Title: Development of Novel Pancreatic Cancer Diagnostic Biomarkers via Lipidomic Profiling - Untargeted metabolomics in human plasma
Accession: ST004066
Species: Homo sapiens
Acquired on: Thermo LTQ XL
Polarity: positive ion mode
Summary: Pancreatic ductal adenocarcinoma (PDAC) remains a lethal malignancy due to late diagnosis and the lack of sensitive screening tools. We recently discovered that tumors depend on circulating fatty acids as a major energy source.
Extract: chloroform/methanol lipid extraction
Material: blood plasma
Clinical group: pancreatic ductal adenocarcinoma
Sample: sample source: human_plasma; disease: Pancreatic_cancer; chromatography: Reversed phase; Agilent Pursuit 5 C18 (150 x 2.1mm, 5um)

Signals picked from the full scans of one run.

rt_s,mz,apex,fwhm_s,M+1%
1067,163.027,7.8e5,3,-
1067,129.039,2.2e6,6,-
1067,161.065,1.7e6,6,-
1083,121.121,3.5e7,36,-
1083,199.168,3.6e5,29,-
1084,185.116,3.0e5,6,-
1095,121.121,3.2e7,6,-
1105,121.121,3.6e7,11,-
1107,121.121,3.4e7,4,-
1124,199.168,3.9e5,23,-
1130,121.121,3.7e7,25,-
1130,103.111,1.8e7,82,-
1138,121.121,4.1e7,9,-
1154,121.121,3.7e7,7,-
1163,121.121,3.7e7,3,-
1164,191.022,3.4e5,36,-
1166,121.121,3.8e7,6,-
1172,121.121,3.2e7,2,-
1175,121.121,4.0e7,20,-
1175,103.111,1.9e7,43,-
1185,103.111,1.9e7,7,-
